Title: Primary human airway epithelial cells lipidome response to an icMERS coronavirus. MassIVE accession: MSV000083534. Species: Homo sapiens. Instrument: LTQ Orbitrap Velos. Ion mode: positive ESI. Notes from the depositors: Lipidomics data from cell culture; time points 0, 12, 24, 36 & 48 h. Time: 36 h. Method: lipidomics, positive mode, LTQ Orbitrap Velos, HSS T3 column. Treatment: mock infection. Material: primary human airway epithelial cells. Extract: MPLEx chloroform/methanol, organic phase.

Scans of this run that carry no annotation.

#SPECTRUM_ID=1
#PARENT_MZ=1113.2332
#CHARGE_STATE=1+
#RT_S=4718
"Peak m/z","Height"
"769.0328","2"
"948.8529","2"
"995.5061","2"
"997.3877","2"
"1029.4167","2"
"1051.7880","2"
"1053.0631","2"
"1070.4392","2"
"1077.2072","2"
"1078.3281","2"
"1095.1462","13"
"1096.2621","3"
"1096.9344","2"
"1113.2493","100"
END

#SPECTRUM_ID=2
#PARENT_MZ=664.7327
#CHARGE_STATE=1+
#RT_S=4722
"Peak m/z","Height"
"352.3997","12"
"551.4326","3"
"552.4638","12"
"607.4294","17"
"608.4752","100"
"609.4105","3"
"629.5903","11"
"646.8166","50"
"647.8132","33"
END

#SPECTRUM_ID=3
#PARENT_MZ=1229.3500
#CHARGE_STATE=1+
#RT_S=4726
"Peak m/z","Height"
"894.5437","17"
"997.8743","17"
"1069.6561","17"
"1102.3544","17"
"1155.6843","16"
"1169.4478","22"
"1170.2542","34"
"1172.1499","31"
"1173.6606","29"
"1192.5435","26"
"1193.2472","16"
"1194.7280","28"
"1211.4260","100"
"1212.2915","34"
END

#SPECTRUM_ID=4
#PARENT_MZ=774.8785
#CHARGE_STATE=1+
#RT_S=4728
"Peak m/z","Height"
"773.8707","1"
"774.4511","1"
"774.5065","1"
"774.5805","1"
"774.6359","1"
"774.8781","100"
"775.0972","1"
"775.1631","1"
"775.2291","1"
"775.2940","1"
"775.3597","1"
END

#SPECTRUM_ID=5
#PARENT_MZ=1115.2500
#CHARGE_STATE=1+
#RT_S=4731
"Peak m/z","Height"
"927.9095","22"
"959.9812","16"
"964.5941","15"
"1030.0210","14"
"1055.6115","19"
"1056.7017","16"
"1057.8138","36"
"1071.2476","25"
"1072.1342","30"
"1073.1694","22"
"1079.8290","23"
"1096.2490","41"
"1097.3102","100"
"1098.4988","19"
END

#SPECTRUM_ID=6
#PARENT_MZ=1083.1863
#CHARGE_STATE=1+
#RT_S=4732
"Peak m/z","Height"
"93.0791","4"
"114.9929","4"
"227.0253","3"
"269.2624","3"
"312.0464","4"
"397.2505","4"
"421.5078","4"
"470.7397","4"
"524.2606","4"
"529.8032","3"
"574.6826","4"
"839.2507","4"
"954.1600","3"
"1083.1921","100"
END

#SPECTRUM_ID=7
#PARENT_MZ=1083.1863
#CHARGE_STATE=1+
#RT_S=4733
"Peak m/z","Height"
"614.4695","10"
"963.8793","14"
"989.5087","12"
"995.6501","11"
"1009.4076","13"
"1022.0757","12"
"1023.1212","11"
"1024.1982","23"
"1025.0072","15"
"1047.1573","17"
"1048.3304","18"
"1065.1106","100"
"1066.2968","57"
"1067.1992","18"
END

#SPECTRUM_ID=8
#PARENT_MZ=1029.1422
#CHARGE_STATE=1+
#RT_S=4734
"Peak m/z","Height"
"646.9484","6"
"774.2751","5"
"886.5917","6"
"899.3904","6"
"944.3901","27"
"969.0806","16"
"969.9004","10"
"970.8231","10"
"971.8911","14"
"986.0490","14"
"993.3168","7"
"998.8931","7"
"1011.1093","100"
"1012.2963","80"
END

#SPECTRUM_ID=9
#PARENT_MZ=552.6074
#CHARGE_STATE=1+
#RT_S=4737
"Peak m/z","Height"
"296.3418","49"
"297.3245","9"
"534.6545","100"
"535.6096","68"
END

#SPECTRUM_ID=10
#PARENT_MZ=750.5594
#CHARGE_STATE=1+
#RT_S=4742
"Peak m/z","Height"
"390.3505","30"
"595.8144","37"
"596.7867","51"
"609.6639","14"
"626.6797","16"
"627.7706","14"
"665.3373","16"
"690.3915","15"
"691.7021","18"
"692.5900","15"
"707.5608","100"
"714.5283","13"
"732.5511","67"
"733.5979","31"
END

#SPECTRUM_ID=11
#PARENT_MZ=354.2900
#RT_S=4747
"Peak m/z","Height"
"103.0325","100"
"118.0841","34"
"175.0786","69"
"294.2316","3"
"336.3682","14"
"337.2361","32"
END

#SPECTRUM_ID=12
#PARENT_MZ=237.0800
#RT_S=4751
"Peak m/z","Height"
"116.9681","37"
"134.9786","4"
"195.0360","100"
"237.0830","13"
END

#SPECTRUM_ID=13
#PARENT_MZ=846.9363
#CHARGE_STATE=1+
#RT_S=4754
"Peak m/z","Height"
"356.4085","100"
"357.2784","3"
"547.6413","7"
"549.6388","3"
"573.6064","3"
"575.6394","10"
"577.6282","5"
"661.7235","15"
"762.0244","5"
"786.4569","3"
"787.6384","4"
"788.7806","2"
"828.9641","17"
"829.9716","24"
END

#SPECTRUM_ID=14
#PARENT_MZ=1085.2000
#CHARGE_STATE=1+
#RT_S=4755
"Peak m/z","Height"
"699.0011","14"
"832.6897","9"
"995.6997","8"
"999.0745","8"
"1000.4010","21"
"1023.7656","19"
"1025.1614","19"
"1039.0684","8"
"1040.2698","11"
"1042.6050","22"
"1050.2080","22"
"1055.1471","8"
"1067.2559","100"
"1068.3313","98"
END

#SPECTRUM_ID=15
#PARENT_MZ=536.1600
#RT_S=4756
"Peak m/z","Height"
"149.0448","42"
"167.0554","14"
"221.0839","10"
"223.0633","10"
"281.0511","61"
"299.0617","100"
"320.9190","13"
"344.9764","14"
"359.0287","15"
"415.0364","52"
"417.8571","43"
"434.8598","8"
"451.8623","10"
"476.8698","82"
END

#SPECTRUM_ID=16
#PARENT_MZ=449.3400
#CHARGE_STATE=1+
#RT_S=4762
"Peak m/z","Height"
"290.2808","10"
"291.2655","10"
"309.2567","6"
"346.7313","5"
"361.3816","6"
"377.3811","6"
"389.3859","19"
"391.2527","18"
"403.4543","11"
"405.4587","12"
"407.2820","8"
"431.4704","100"
"432.4178","13"
"433.5094","6"
END

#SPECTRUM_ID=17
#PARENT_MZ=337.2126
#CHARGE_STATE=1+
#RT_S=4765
"Peak m/z","Height"
"123.1538","4"
"137.1793","7"
"225.1589","6"
"227.1664","5"
"238.2996","8"
"249.3131","19"
"253.0825","4"
"261.8265","8"
"279.2137","19"
"293.3007","8"
"295.3365","15"
"301.3446","6"
"319.3876","100"
"320.3605","28"
END

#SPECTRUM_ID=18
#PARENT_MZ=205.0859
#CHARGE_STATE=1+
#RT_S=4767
"Peak m/z","Height"
"109.0965","5"
"121.1348","12"
"123.0767","11"
"133.0884","4"
"135.1014","14"
"145.1199","10"
"147.0964","13"
"148.1482","15"
"149.1115","64"
"162.1953","8"
"163.0793","100"
"164.0188","34"
"187.2272","46"
"188.0397","13"
END

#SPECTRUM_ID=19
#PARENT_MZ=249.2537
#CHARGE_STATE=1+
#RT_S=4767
"Peak m/z","Height"
"118.1227","36"
"132.1383","100"
"192.1380","4"
"232.1694","3"
END

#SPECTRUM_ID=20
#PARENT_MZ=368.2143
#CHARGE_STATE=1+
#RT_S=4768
"Peak m/z","Height"
"132.1382","100"
END

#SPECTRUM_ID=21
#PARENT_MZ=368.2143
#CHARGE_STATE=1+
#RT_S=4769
"Peak m/z","Height"
"132.1353","100"
"308.2783","4"
"310.1490","3"
"331.7866","2"
"350.2910","13"
"351.3088","6"
END

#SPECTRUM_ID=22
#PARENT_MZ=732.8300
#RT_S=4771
"Peak m/z","Height"
"124.9997","2"
"184.0732","67"
"732.8315","100"
END

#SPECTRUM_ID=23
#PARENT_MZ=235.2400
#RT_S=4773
"Peak m/z","Height"
"118.1332","100"
"132.1664","8"
"138.1190","14"
"153.1536","3"
"175.1265","4"
"178.1544","18"
"193.0247","9"
"217.1956","9"
"218.1794","3"
END

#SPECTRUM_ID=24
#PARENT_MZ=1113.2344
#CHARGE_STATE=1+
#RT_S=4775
"Peak m/z","Height"
"582.6890","11"
"608.5227","13"
"839.9979","12"
"866.0438","22"
"910.8971","22"
"981.9636","22"
"1028.6825","35"
"1041.3970","18"
"1053.5426","41"
"1057.8112","18"
"1063.0636","14"
"1090.9825","40"
"1095.3944","100"
"1096.2490","38"
END

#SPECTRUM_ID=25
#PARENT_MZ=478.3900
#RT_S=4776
"Peak m/z","Height"
"102.1277","4"
"109.1014","2"
"167.9940","3"
"304.9039","17"
"322.9148","24"
"357.1450","2"
"360.8387","22"
"418.8573","7"
"419.8524","100"
"437.8658","3"
END

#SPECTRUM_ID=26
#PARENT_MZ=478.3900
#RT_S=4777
"Peak m/z","Height"
"393.0511","22"
"394.1014","20"
"417.3429","12"
"418.2567","26"
"419.1205","26"
"420.2870","41"
"421.2683","13"
"433.2631","16"
"437.0364","22"
"442.4441","14"
"443.3100","12"
"459.4979","21"
"460.4155","100"
"461.3139","100"
END

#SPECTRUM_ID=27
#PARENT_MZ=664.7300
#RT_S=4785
"Peak m/z","Height"
"352.4274","12"
"551.4559","3"
"552.4068","15"
"607.3778","23"
"608.4869","100"
"609.4564","3"
"629.7203","12"
"646.7777","42"
"647.7505","32"
END

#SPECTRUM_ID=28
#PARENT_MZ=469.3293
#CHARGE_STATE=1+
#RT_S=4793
"Peak m/z","Height"
"213.0621","18"
"323.3540","8"
"329.3178","24"
"383.1624","9"
"384.3390","10"
"385.2213","24"
"409.4488","38"
"410.3401","9"
"411.3441","20"
"427.3436","15"
"450.7068","12"
"451.5074","100"
"452.4174","35"
"461.0180","17"
END

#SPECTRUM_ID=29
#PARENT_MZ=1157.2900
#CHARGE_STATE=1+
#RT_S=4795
"Peak m/z","Height"
"582.7385","23"
"704.7672","29"
"730.5844","30"
"774.9491","30"
"808.7808","29"
"840.9330","26"
"912.8793","37"
"1030.8403","29"
"1069.7390","34"
"1072.5973","78"
"1098.1727","73"
"1115.1642","23"
"1139.2566","59"
"1140.1101","100"
END

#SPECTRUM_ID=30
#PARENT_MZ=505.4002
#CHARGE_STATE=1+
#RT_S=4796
"Peak m/z","Height"
"283.0515","9"
"420.0062","9"
"420.9522","15"
"445.2112","21"
"446.0804","8"
"447.3534","15"
"459.5621","8"
"462.4301","11"
"463.3834","13"
"469.5020","10"
"487.4333","100"
"488.4156","35"
"497.0409","7"
"497.6860","7"
END

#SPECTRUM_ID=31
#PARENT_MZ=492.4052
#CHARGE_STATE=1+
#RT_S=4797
"Peak m/z","Height"
"407.2014","12"
"408.2162","11"
"432.4049","21"
"433.3046","25"
"434.2956","15"
"435.1607","10"
"447.3593","10"
"450.5033","13"
"451.4120","10"
"456.3301","9"
"457.3383","12"
"474.4341","100"
"475.3246","66"
"483.8086","16"
END

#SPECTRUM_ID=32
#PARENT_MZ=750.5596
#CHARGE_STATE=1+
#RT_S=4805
"Peak m/z","Height"
"386.9686","17"
"390.4402","33"
"609.7367","11"
"626.6722","11"
"652.6499","11"
"664.8789","12"
"665.6515","10"
"690.6315","35"
"691.4745","14"
"692.4860","12"
"693.4738","12"
"707.5022","100"
"732.7311","95"
"733.7052","27"
END

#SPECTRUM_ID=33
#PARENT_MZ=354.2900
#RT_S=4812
"Peak m/z","Height"
"103.0606","100"
"118.1231","35"
"175.0919","62"
"294.2423","3"
"337.2905","32"
END

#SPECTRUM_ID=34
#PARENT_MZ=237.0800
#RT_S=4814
"Peak m/z","Height"
"116.9682","37"
"134.9787","4"
"195.0362","100"
"237.0832","13"
END

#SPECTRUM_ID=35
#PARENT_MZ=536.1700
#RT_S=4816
"Peak m/z","Height"
"149.0449","42"
"167.0553","12"
"221.0842","12"
"223.0632","10"
"281.0511","64"
"299.0618","100"
"320.9193","12"
"344.9763","13"
"359.0287","15"
"415.0363","55"
"417.8571","34"
"451.8622","9"
"476.8701","69"
"503.1075","8"
END

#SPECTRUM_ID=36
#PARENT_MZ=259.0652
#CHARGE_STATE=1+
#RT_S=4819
"Peak m/z","Height"
"138.1133","9"
"157.0872","11"
"162.1751","74"
"185.1614","60"
"189.1539","12"
"199.1346","41"
"200.1696","32"
"201.2477","11"
"202.1531","13"
"217.1860","20"
"229.1205","34"
"231.1972","13"
"241.1813","100"
"242.2579","17"
END

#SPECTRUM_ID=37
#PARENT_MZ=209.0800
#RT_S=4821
"Peak m/z","Height"
"135.1002","2"
"137.1310","3"
"149.0052","77"
"150.0263","2"
"151.1464","6"
"152.1460","21"
"163.0984","5"
"166.0954","3"
"167.0236","46"
"167.8891","4"
"190.0034","3"
"191.0440","100"
"192.1730","6"
END

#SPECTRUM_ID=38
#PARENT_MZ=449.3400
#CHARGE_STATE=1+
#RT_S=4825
"Peak m/z","Height"
"95.0855","49"
"97.1010","46"
"106.8816","31"
"109.1013","78"
"111.1178","38"
"121.1007","33"
"123.1168","100"
"135.1162","33"
"151.1492","36"
"162.9815","31"
"179.0264","35"
"293.7729","27"
"343.2812","27"
"367.0101","27"
END

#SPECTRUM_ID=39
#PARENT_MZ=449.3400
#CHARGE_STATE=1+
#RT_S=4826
"Peak m/z","Height"
"142.1385","9"
"289.2454","7"
"290.1396","15"
"291.0890","11"
"361.2855","8"
"364.4359","11"
"389.3674","27"
"390.3279","7"
"391.2144","15"
"407.2348","8"
"413.4107","12"
"431.3565","100"
"432.2935","17"
"433.2955","7"
END

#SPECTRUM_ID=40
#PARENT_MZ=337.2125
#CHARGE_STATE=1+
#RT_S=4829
"Peak m/z","Height"
"123.0765","4"
"163.0943","5"
"179.1421","6"
"195.1777","8"
"249.2644","8"
"263.2492","12"
"265.2280","7"
"277.1957","24"
"279.1915","10"
"291.2906","8"
"295.2485","10"
"301.2376","20"
"319.2630","100"
"320.2243","19"
END

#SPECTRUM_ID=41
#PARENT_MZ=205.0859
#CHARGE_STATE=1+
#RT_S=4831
"Peak m/z","Height"
"104.0352","3"
"135.1406","23"
"144.8164","3"
"147.1027","38"
"148.1067","8"
"149.0825","100"
"161.1526","3"
"163.0535","87"
"164.0449","34"
"177.2011","8"
"178.0606","3"
"187.2122","63"
"188.0910","19"
"188.7881","3"
END

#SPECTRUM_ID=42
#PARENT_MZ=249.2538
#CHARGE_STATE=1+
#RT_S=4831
"Peak m/z","Height"
"118.1227","39"
"132.1383","100"
"192.1380","4"
"232.1691","2"
END

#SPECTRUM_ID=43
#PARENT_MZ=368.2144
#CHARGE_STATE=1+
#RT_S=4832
"Peak m/z","Height"
"95.0855","3"
"132.1384","100"
END

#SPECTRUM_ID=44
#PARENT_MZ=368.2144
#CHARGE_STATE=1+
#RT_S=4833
"Peak m/z","Height"
"132.1028","100"
"132.8438","3"
"308.2973","4"
"310.1981","3"
"322.3000","2"
"326.3223","2"
"350.2700","14"
"351.2837","7"
END

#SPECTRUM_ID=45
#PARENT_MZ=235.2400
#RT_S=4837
"Peak m/z","Height"
"118.0905","100"
"132.1220","8"
"136.1052","3"
"175.1626","5"
"177.1651","3"
"178.1903","19"
"193.0357","11"
"217.1905","9"
"218.1481","4"
END

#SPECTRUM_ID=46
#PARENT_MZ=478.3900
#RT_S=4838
"Peak m/z","Height"
"167.9930","3"
"263.9002","4"
"304.9037","15"
"322.9146","29"
"360.8389","25"
"418.8554","8"
"419.8525","100"
"437.8609","4"
END

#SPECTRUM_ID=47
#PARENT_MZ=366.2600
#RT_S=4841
"Peak m/z","Height"
"154.1851","24"
"225.2127","7"
"279.2463","14"
"288.2432","6"
"303.2793","6"
"306.2189","25"
"308.2934","14"
"309.1716","10"
"320.2876","6"
"324.2130","18"
"338.2357","8"
"348.2713","100"
"349.2093","58"
"358.2400","8"
END

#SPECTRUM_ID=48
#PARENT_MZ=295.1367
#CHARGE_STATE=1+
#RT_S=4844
"Peak m/z","Height"
"140.0714","9"
"141.0195","7"
"195.2498","11"
"196.2133","23"
"197.1770","6"
"198.2378","5"
"213.1845","4"
"235.1635","15"
"236.2077","5"
"237.2519","9"
"238.2460","100"
"253.1454","12"
"277.2306","66"
"278.2636","33"
END

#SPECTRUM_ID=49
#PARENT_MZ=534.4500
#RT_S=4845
"Peak m/z","Height"
"106.8781","4"
"288.9092","8"
"304.9073","7"
"322.9149","15"
"347.9227","19"
"415.8591","26"
"416.8516","5"
"431.8507","7"
"433.8665","15"
"456.8607","4"
"474.8721","100"
"475.8741","28"
"492.8798","37"
"493.8838","10"
END

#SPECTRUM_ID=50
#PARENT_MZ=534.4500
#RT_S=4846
"Peak m/z","Height"
"371.2728","8"
"415.8444","19"
"449.0677","24"
"450.2319","8"
"474.0866","29"
"475.0311","28"
"476.2791","25"
"477.3703","8"
"492.3712","9"
"493.3240","9"
"498.4618","10"
"499.4909","12"
"516.4795","100"
"517.4507","59"
END

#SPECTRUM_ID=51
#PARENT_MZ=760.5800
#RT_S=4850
"Peak m/z","Height"
"183.9814","100"
"281.0771","5"
"282.0891","2"
"283.0733","2"
"431.1302","3"
"504.2372","3"
"505.1425","9"
"524.6587","4"
"675.4365","5"
"700.9170","4"
"725.7729","3"
"742.1392","3"
"742.7670","15"
"743.6682","7"
END

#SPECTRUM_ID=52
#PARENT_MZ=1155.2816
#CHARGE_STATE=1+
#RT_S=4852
"Peak m/z","Height"
"297.3460","11"
"857.7015","15"
"1020.2191","11"
"1037.5806","25"
"1068.0673","15"
"1070.7975","13"
"1096.2383","13"
"1097.2703","25"
"1102.4637","15"
"1109.1359","12"
"1110.0276","15"
"1111.3015","15"
"1130.2346","11"
"1137.3506","100"
END

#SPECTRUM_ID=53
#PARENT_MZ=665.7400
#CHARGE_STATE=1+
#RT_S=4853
"Peak m/z","Height"
"338.3790","1"
"352.3933","13"
"353.3966","6"
"356.3888","2"
"357.3916","1"
"646.7206","5"
"647.7246","6"
"665.7354","100"
END

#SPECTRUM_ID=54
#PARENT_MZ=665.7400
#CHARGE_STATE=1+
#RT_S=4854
"Peak m/z","Height"
"311.2694","13"
"352.3942","14"
"552.4768","6"
"553.3946","14"
"581.3801","7"
"605.4872","15"
"606.3364","7"
"607.6140","15"
"608.5088","21"
"609.5005","100"
"630.7457","25"
"646.9525","47"
"647.8598","89"
"648.8265","39"
END

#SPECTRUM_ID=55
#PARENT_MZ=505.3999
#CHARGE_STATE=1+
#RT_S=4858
"Peak m/z","Height"
"361.2522","6"
"405.2418","7"
"413.0903","5"
"417.1890","8"
"420.4971","12"
"421.3827","10"
"431.5007","5"
"445.3920","27"
"447.3477","18"
"461.6909","8"
"463.4484","6"
"487.4645","100"
"488.4658","28"
"497.0002","14"
END

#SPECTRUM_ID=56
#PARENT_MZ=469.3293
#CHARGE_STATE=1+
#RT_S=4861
"Peak m/z","Height"
"213.1392","16"
"329.1697","29"
"384.1174","8"
"385.2606","39"
"387.0688","11"
"409.3677","47"
"410.2134","15"
"411.2835","29"
"412.2192","8"
"427.4161","19"
"433.4306","12"
"451.2665","100"
"452.3157","62"
"460.7363","12"
END

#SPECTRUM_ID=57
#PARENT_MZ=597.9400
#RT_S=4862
"Peak m/z","Height"
"341.3322","10"
"393.2976","12"
"512.4081","16"
"513.3466","41"
"523.5715","10"
"535.3542","16"
"537.8541","52"
"538.5327","12"
"539.5040","19"
"540.4498","18"
"562.9879","11"
"579.5515","67"
"580.5046","80"
"581.4750","100"
END

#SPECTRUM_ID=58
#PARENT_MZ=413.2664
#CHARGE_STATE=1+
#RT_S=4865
"Peak m/z","Height"
"171.0332","7"
"189.0596","5"
"269.2518","7"
"301.1124","100"
"302.1393","8"
"328.0291","5"
"353.2992","20"
"354.2103","10"
"355.0585","14"
"356.3302","6"
"371.2335","9"
"377.2872","5"
"395.3121","49"
"396.1780","17"
END

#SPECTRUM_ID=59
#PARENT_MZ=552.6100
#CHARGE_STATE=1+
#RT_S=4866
"Peak m/z","Height"
"296.3469","40"
"494.3625","7"
"534.6851","100"
"535.6479","54"
END

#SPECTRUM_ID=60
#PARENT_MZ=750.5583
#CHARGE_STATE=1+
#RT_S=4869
"Peak m/z","Height"
"390.3821","26"
"412.4055","12"
"604.8724","12"
"626.7235","29"
"665.4481","40"
"690.5876","21"
"692.5002","31"
"706.7234","12"
"707.6277","100"
"708.6710","16"
"715.7269","12"
"732.1279","13"
"732.8058","62"
"733.6714","42"
END

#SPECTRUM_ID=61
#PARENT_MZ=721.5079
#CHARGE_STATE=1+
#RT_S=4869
"Peak m/z","Height"
"95.0858","6"
"123.1195","5"
"184.0731","100"
"185.0770","11"
"207.1345","5"
"254.0800","5"
"273.0855","5"
"320.6733","5"
"436.9837","5"
"463.8362","5"
"469.1856","8"
"525.6594","5"
"548.8026","6"
"595.3362","6"
END

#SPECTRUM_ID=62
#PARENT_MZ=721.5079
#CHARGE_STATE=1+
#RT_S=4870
"Peak m/z","Height"
"580.6359","14"
"595.5031","33"
"597.6224","18"
"636.3488","16"
"637.2151","19"
"661.4377","49"
"663.5032","18"
"677.1586","14"
"678.1831","15"
"685.3378","21"
"691.2240","15"
"702.6858","23"
"703.6761","100"
"704.7308","66"
END

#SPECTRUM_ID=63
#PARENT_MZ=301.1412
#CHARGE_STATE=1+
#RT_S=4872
"Peak m/z","Height"
"145.0317","9"
"171.0768","6"
"173.1203","6"
"191.1657","6"
"213.0457","8"
"223.2631","8"
"231.1719","8"
"243.2324","16"
"244.2268","13"
"245.1864","29"
"255.3145","13"
"259.1430","8"
"283.2758","100"
"284.3236","24"
END

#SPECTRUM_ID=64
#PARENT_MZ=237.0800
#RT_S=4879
"Peak m/z","Height"
"116.9681","37"
"134.9786","4"
"195.0360","100"
"237.0831","13"
END

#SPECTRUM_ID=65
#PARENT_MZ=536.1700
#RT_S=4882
"Peak m/z","Height"
"149.0449","40"
"167.0553","14"
"221.0839","9"
"223.0635","10"
"281.0511","64"
"299.0617","100"
"320.9196","11"
"341.0175","8"
"344.9763","11"
"359.0284","15"
"415.0363","61"
"417.8571","29"
"476.8698","75"
"503.1070","12"
END

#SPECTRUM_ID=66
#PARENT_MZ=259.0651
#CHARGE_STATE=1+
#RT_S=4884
"Peak m/z","Height"
"162.1429","100"
"185.1144","58"
"198.2286","41"
"199.1170","69"
"200.1403","45"
"202.1866","21"
"216.2756","11"
"217.1477","29"
"223.1599","10"
"229.1108","40"
"231.2659","33"
"240.2721","23"
"241.2537","60"
"242.2866","32"
END

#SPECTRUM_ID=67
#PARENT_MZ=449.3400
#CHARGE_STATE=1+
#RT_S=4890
"Peak m/z","Height"
"95.0856","48"
"106.8794","37"
"109.1009","100"
"111.1165","37"
"123.0801","43"
"123.1171","98"
"137.1321","55"
"138.0006","75"
"138.1261","34"
"148.8955","34"
"179.0249","45"
"323.8770","36"
"379.9564","36"
"431.4014","45"
END

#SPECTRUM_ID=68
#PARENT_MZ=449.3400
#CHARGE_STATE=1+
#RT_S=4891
"Peak m/z","Height"
"141.1715","9"
"291.2097","9"
"364.1677","8"
"365.3193","5"
"375.3430","6"
"389.2889","29"
"390.0435","9"
"391.3427","17"
"393.1403","7"
"407.3526","12"
"413.4654","10"
"431.4596","100"
"432.5093","19"
"433.3261","8"
END

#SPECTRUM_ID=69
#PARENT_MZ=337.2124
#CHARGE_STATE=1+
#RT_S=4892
"Peak m/z","Height"
"179.1882","9"
"239.3043","8"
"249.2532","6"
"252.2498","9"
"263.2630","4"
"276.3395","6"
"277.3246","20"
"278.3367","9"
"279.2321","9"
"293.2607","6"
"301.3055","16"
"309.2313","6"
"319.2437","100"
"320.2676","19"
END

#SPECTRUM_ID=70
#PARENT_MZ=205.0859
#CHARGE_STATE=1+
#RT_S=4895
"Peak m/z","Height"
"105.0948","7"
"111.1019","8"
"121.0391","5"
"123.1048","11"
"135.1718","8"
"145.0806","10"
"148.9617","100"
"159.1527","9"
"163.0821","83"
"164.0187","14"
"177.0903","6"
"187.1727","26"
"188.1537","10"
"189.1408","4"
END

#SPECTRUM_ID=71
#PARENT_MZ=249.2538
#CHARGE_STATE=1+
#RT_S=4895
"Peak m/z","Height"
"118.1228","37"
"132.1384","100"
"192.1382","4"
"232.1692","2"
END

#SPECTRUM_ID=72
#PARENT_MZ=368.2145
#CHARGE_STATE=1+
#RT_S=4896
"Peak m/z","Height"
"132.1383","100"
"322.3094","2"
END

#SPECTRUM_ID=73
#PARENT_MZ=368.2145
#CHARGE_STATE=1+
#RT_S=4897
"Peak m/z","Height"
"132.1148","100"
"308.2599","4"
"309.2625","2"
"310.2769","3"
"326.2885","2"
"349.4093","3"
"350.2588","15"
"351.2330","7"
END

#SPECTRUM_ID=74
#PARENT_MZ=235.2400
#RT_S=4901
"Peak m/z","Height"
"118.1174","100"
"132.1382","5"
"138.1201","12"
"175.1864","3"
"178.1917","14"
"193.1117","11"
"217.1457","9"
"218.2108","3"
END

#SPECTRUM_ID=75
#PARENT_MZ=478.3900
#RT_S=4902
"Peak m/z","Height"
"167.9934","3"
"263.9014","4"
"304.9037","15"
"322.9147","27"
"359.8411","2"
"360.8387","26"
"394.8452","2"
"418.8560","11"
"419.8522","100"
"436.8557","2"
"437.8595","4"
"478.3863","7"
END

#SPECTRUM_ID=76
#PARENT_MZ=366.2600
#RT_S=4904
"Peak m/z","Height"
"109.1005","35"
"109.9376","21"
"114.1332","22"
"123.0796","20"
"123.1166","23"
"127.1527","20"
"154.1205","100"
"162.1299","20"
"250.2869","22"
"268.3005","62"
"316.7687","21"
"348.2206","55"
"348.3003","38"
"354.9533","20"
END

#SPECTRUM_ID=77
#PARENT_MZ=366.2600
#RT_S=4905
"Peak m/z","Height"
"154.1566","13"
"225.2694","9"
"265.1947","7"
"293.9749","9"
"306.1831","18"
"307.1610","9"
"308.2726","15"
"309.2534","12"
"321.2539","8"
"324.2491","11"
"331.3957","10"
"336.1025","7"
"348.2713","100"
"349.3309","26"
END

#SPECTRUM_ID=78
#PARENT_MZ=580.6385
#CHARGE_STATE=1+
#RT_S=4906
"Peak m/z","Height"
"300.9254","11"
"302.1385","11"
"324.3587","20"
"495.0608","7"
"521.4204","7"
"522.4583","9"
"562.6569","100"
"563.6422","83"
"564.5755","7"
END

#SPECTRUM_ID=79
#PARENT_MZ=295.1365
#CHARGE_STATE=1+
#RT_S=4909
"Peak m/z","Height"
"138.1583","6"
"139.1559","4"
"178.1942","7"
"181.2150","19"
"195.2490","9"
"196.1688","32"
"235.2775","14"
"237.2557","11"
"238.2711","100"
"239.2384","5"
"252.2301","6"
"267.2389","6"
"277.2940","66"
"278.3083","32"
END

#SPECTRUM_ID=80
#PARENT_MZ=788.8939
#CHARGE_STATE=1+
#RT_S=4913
"Peak m/z","Height"
"184.0732","14"
"185.0770","1"
"284.3310","2"
"788.8937","100"
END

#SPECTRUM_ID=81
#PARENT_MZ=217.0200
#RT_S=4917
"Peak m/z","Height"
"114.1276","6"
"147.1225","6"
"154.9892","6"
"157.0387","100"
"157.9800","33"
"158.8868","5"
"173.1055","24"
"173.9683","5"
"175.1209","17"
"176.0773","13"
"182.9595","10"
"187.0709","6"
"199.1150","44"
"200.1917","5"
END

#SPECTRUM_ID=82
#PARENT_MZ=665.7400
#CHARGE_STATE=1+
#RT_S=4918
"Peak m/z","Height"
"311.3160","12"
"552.4354","5"
"553.4933","13"
"581.3615","7"
"605.6597","14"
"606.7479","12"
"608.3104","30"
"609.4954","100"
"630.6157","21"
"646.8483","30"
"647.8456","79"
"648.8179","42"
"650.0715","4"
"657.3253","5"
END

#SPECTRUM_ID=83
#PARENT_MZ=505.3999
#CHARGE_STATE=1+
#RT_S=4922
"Peak m/z","Height"
"283.1300","6"
"374.1115","7"
"420.2324","9"
"421.0731","11"
"445.3191","16"
"446.2290","14"
"447.3135","19"
"459.4266","11"
"461.3367","8"
"463.3176","10"
"469.4617","11"
"487.4010","100"
"488.3915","25"
"497.1491","7"
END

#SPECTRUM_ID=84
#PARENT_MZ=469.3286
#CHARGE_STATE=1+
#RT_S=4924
"Peak m/z","Height"
"213.1528","18"
"267.1743","11"
"329.1549","30"
"381.3225","11"
"383.2475","13"
"385.2484","31"
"409.2148","55"
"410.1752","15"
"411.3468","19"
"427.4164","23"
"450.2720","14"
"451.3719","100"
"452.3963","61"
"461.0590","19"
END

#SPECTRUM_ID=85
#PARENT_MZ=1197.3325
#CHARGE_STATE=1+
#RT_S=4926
"Peak m/z","Height"
"850.0399","34"
"928.7529","34"
"987.8323","36"
"995.2300","32"
"996.8186","30"
"1010.5355","29"
"1064.1555","36"
"1073.6862","37"
"1110.2704","35"
"1113.5536","100"
"1154.4847","30"
"1163.3625","68"
"1180.2190","95"
"1181.3724","51"
END

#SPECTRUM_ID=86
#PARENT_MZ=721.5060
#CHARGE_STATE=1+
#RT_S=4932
"Peak m/z","Height"
"95.0860","10"
"108.9434","4"
"152.9746","5"
"157.0812","4"
"184.0731","100"
"185.0771","10"
"189.9543","5"
"226.2138","4"
"297.2055","5"
"446.2478","5"
"533.8159","5"
"552.4649","4"
"571.9426","4"
"608.5079","4"
END

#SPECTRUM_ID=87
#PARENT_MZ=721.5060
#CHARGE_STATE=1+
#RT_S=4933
"Peak m/z","Height"
"184.0956","29"
"575.7162","14"
"577.3730","12"
"595.4214","31"
"636.2202","27"
"637.0710","21"
"661.6118","33"
"662.5764","12"
"663.6460","31"
"679.7410","13"
"702.7742","44"
"703.6884","100"
"704.6880","93"
"705.6583","14"
END

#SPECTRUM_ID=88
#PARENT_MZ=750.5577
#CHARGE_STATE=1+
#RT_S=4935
"Peak m/z","Height"
"361.3859","13"
"364.3160","13"
"390.3279","27"
"412.3604","15"
"609.7319","11"
"626.7168","24"
"665.5370","22"
"690.6464","10"
"692.5696","28"
"707.6161","100"
"708.3215","11"
"715.8160","10"
"732.5984","74"
"733.6074","32"
END

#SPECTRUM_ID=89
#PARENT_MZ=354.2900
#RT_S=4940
"Peak m/z","Height"
"103.0409","100"
"118.0807","42"
"175.0616","68"
"336.2256","12"
"337.2370","41"
END

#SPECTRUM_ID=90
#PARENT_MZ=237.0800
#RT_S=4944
"Peak m/z","Height"
"116.9682","36"
"134.9787","4"
"195.0361","100"
"237.0831","13"
END

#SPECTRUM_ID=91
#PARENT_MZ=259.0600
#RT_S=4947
"Peak m/z","Height"
"162.1761","94"
"185.2009","44"
"189.1843","12"
"198.2187","46"
"199.2137","55"
"200.1328","16"
"202.2265","39"
"203.2108","15"
"217.2159","35"
"217.9983","12"
"229.1408","33"
"231.2415","12"
"241.2998","100"
"242.2923","28"
END
